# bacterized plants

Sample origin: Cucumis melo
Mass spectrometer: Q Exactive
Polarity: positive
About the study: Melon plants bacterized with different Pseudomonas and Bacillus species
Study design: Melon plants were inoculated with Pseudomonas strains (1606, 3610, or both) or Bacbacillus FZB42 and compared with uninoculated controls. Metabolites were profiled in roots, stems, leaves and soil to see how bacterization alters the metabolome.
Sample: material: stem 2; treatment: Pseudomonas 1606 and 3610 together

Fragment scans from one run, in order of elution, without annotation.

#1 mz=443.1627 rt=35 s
[[81.045, 4] / [85.029, 2] / [113.060, 2] / [122.071, 86] / [123.079, 36] / [131.071, 2] / [160.076, 3] / [165.077, 4] / [277.001, 3] / [281.107, 100] / [317.086, 3] / [443.164, 62]]

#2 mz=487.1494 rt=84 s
[[98.976, 11] / [116.986, 6] / [158.997, 4] / [219.018, 9] / [237.028, 11] / [261.080, 23] / [269.070, 5] / [279.090, 54] / [297.102, 27] / [303.090, 38] / [321.101, 68] / [339.112, 13] / [441.143, 100] / [487.148, 4]]

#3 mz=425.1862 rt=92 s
[[107.049, 57] / [129.032, 3] / [157.047, 41] / [185.042, 9] / [309.094, 7] / [319.101, 5] / [425.182, 100]]

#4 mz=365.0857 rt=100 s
[[103.021, 2] / [114.055, 21] / [120.048, 8] / [130.056, 2] / [149.074, 12] / [159.058, 4] / [167.865, 2] / [191.085, 20] / [217.064, 2] / [235.074, 18] / [303.137, 9] / [347.129, 4] / [365.085, 100]]

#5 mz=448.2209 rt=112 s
[[75.044, 4] / [85.029, 5] / [145.028, 11] / [161.060, 5] / [163.039, 100] / [177.055, 59] / [180.042, 7] / [181.050, 2] / [195.065, 45] / [251.091, 11] / [269.102, 25] / [307.080, 5] / [325.093, 2]]

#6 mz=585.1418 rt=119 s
[[75.896, 4] / [102.091, 5] / [108.860, 4] / [122.122, 5] / [161.018, 4] / [208.905, 5] / [217.217, 5] / [301.076, 6] / [307.079, 9] / [311.867, 5] / [365.085, 19] / [553.117, 18] / [563.284, 5] / [585.141, 100]]

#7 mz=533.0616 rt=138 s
[[195.061, 3] / [361.023, 5] / [367.012, 9] / [385.024, 53] / [389.366, 3] / [397.023, 11] / [403.034, 100] / [415.035, 21] / [421.043, 13] / [427.034, 6] / [433.044, 10] / [445.045, 12] / [487.055, 11] / [505.066, 6]]

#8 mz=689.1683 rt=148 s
[[83.075, 3] / [145.949, 3] / [356.010, 4] / [365.086, 16] / [421.108, 5] / [439.296, 3] / [509.127, 100] / [689.168, 76]]

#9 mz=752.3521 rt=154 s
[[121.029, 4] / [138.092, 32] / [191.118, 17] / [204.066, 3] / [209.128, 42] / [249.124, 8] / [327.134, 3] / [339.135, 4] / [355.129, 19] / [367.128, 12] / [531.224, 62] / [563.251, 100] / [595.274, 7] / [720.317, 4]]

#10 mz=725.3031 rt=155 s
[[152.071, 22] / [166.086, 13] / [172.039, 14] / [182.082, 29] / [194.081, 100] / [204.066, 92] / [212.092, 99] / [301.119, 14] / [315.134, 4] / [319.129, 12] / [325.119, 19] / [333.145, 9] / [343.128, 4] / [357.145, 19]]

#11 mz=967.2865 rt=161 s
[[145.029, 34] / [177.055, 100] / [179.071, 5] / [201.055, 8] / [271.060, 3] / [283.060, 19] / [313.071, 33] / [325.108, 7] / [337.071, 16] / [367.082, 8] / [379.082, 6] / [397.092, 6] / [415.104, 7] / [433.113, 9]]

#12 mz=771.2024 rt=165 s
[[117.034, 5] / [145.029, 28] / [177.055, 100] / [271.060, 4] / [283.060, 34] / [313.071, 52] / [321.098, 6] / [337.071, 24] / [349.073, 4] / [367.081, 9] / [379.080, 9] / [397.093, 9] / [415.103, 9] / [433.111, 9]]

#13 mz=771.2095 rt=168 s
[[145.028, 22] / [177.055, 100] / [271.058, 4] / [283.060, 29] / [295.059, 3] / [313.071, 42] / [321.097, 5] / [323.092, 3] / [337.071, 21] / [367.082, 12] / [379.081, 6] / [397.093, 4] / [415.103, 16] / [433.113, 5]]

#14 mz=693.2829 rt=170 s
[[204.066, 22] / [255.113, 3] / [259.108, 46] / [273.123, 4] / [279.090, 5] / [301.118, 85] / [319.129, 100] / [325.117, 4] / [337.140, 9] / [350.717, 3] / [357.812, 3] / [362.737, 3] / [371.126, 5] / [469.941, 3]]

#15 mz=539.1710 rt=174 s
[[114.884, 3] / [151.039, 5] / [207.065, 3] / [208.810, 3] / [336.118, 13] / [353.305, 3] / [375.142, 3] / [377.119, 4] / [391.174, 27] / [404.228, 4] / [435.164, 35] / [453.173, 3] / [495.184, 32] / [539.173, 100]]

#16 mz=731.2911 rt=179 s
[[339.134, 7] / [351.133, 9] / [367.129, 6] / [389.112, 10] / [470.206, 7] / [483.177, 9] / [484.185, 9] / [498.200, 17] / [514.196, 23] / [516.211, 68] / [542.190, 100] / [574.217, 42] / [699.265, 32] / [731.290, 32]]

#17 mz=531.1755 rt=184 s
[[98.975, 14] / [116.986, 8] / [158.997, 15] / [170.997, 15] / [177.007, 11] / [219.018, 26] / [231.018, 20] / [237.029, 24] / [249.028, 53] / [251.096, 19] / [291.038, 49] / [353.128, 62] / [371.138, 6] / [485.170, 100]]

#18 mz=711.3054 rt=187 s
[[119.049, 7] / [133.029, 100] / [137.060, 7] / [147.044, 14] / [149.060, 35] / [150.068, 20] / [165.055, 19] / [175.039, 70] / [177.055, 9] / [201.055, 22] / [233.060, 16] / [293.080, 9] / [325.107, 86] / [469.150, 8]]

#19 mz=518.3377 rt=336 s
[[151.076, 5] / [169.049, 5] / [195.065, 7] / [197.081, 4] / [223.061, 3] / [241.071, 11] / [263.047, 20] / [297.133, 3] / [319.109, 39] / [375.172, 100] / [431.235, 49] / [487.298, 30] / [518.342, 8]]

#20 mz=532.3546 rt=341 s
[[119.086, 2] / [167.071, 4] / [195.065, 4] / [213.076, 30] / [231.087, 4] / [263.046, 21] / [319.110, 45] / [375.173, 100] / [431.235, 45] / [487.297, 25] / [532.355, 27]]

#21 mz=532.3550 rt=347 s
[[195.065, 2] / [213.077, 4] / [263.047, 19] / [319.110, 40] / [375.172, 100] / [431.234, 44] / [487.297, 27] / [532.356, 23]]

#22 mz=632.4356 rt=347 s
[[87.992, 3] / [107.085, 4] / [165.091, 4] / [181.122, 4] / [193.086, 15] / [211.097, 100] / [221.155, 4] / [251.094, 3] / [253.107, 5] / [271.118, 18] / [333.093, 3] / [362.035, 3] / [599.413, 4]]

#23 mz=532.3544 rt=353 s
[[233.202, 7] / [263.047, 13] / [291.912, 6] / [319.109, 45] / [375.173, 100] / [431.235, 36] / [462.993, 6] / [469.131, 6] / [487.298, 11] / [510.763, 7] / [532.352, 12]]

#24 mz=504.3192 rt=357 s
[[263.047, 22] / [305.130, 7] / [319.110, 45] / [361.193, 15] / [375.173, 100] / [417.255, 6] / [431.235, 43] / [473.319, 7] / [487.298, 26]]

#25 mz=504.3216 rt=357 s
[[263.047, 21] / [319.109, 51] / [375.172, 100] / [431.234, 38] / [487.299, 22]]

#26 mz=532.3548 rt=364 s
[[80.105, 4] / [92.902, 4] / [126.106, 5] / [182.894, 5] / [263.047, 9] / [319.110, 36] / [375.172, 100] / [431.238, 41] / [487.296, 25] / [532.354, 11]]

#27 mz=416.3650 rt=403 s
[[150.068, 26] / [151.076, 100] / [152.084, 9] / [164.083, 4] / [177.092, 5] / [191.107, 26] / [416.365, 94]]

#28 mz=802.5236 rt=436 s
[[81.070, 5] / [111.044, 9] / [133.100, 5] / [137.060, 64] / [161.096, 6] / [203.179, 9] / [221.190, 5] / [231.175, 20] / [249.185, 15] / [277.180, 84] / [295.190, 26] / [495.889, 4] / [613.447, 100] / [645.471, 27]]

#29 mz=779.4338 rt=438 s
[[81.070, 10] / [95.086, 4] / [113.000, 3] / [121.101, 3] / [203.180, 3] / [233.081, 3] / [331.264, 19] / [349.199, 11] / [349.278, 3] / [376.211, 3] / [387.289, 12] / [389.235, 3] / [631.004, 3] / [667.453, 100]]

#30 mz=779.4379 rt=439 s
[[81.070, 2] / [109.101, 3] / [119.085, 2] / [134.982, 3] / [137.060, 3] / [331.264, 13] / [349.199, 9] / [387.290, 8] / [667.453, 100] / [779.448, 21]]

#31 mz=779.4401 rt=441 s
[[95.085, 3] / [134.982, 6] / [137.060, 2] / [319.189, 3] / [331.263, 12] / [349.200, 6] / [387.288, 6] / [667.453, 100] / [779.448, 22]]

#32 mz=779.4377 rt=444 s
[[81.070, 3] / [95.086, 2] / [113.000, 3] / [134.982, 5] / [137.059, 3] / [249.185, 2] / [319.189, 3] / [324.692, 2] / [331.264, 12] / [349.201, 9] / [387.287, 4] / [598.659, 3] / [667.453, 100] / [779.449, 22]]

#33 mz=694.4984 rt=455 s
[[80.871, 4] / [121.838, 4] / [302.150, 5] / [327.077, 9] / [383.142, 30] / [383.873, 5] / [439.204, 68] / [467.159, 4] / [495.266, 100] / [551.331, 56] / [607.393, 57] / [663.460, 34]]
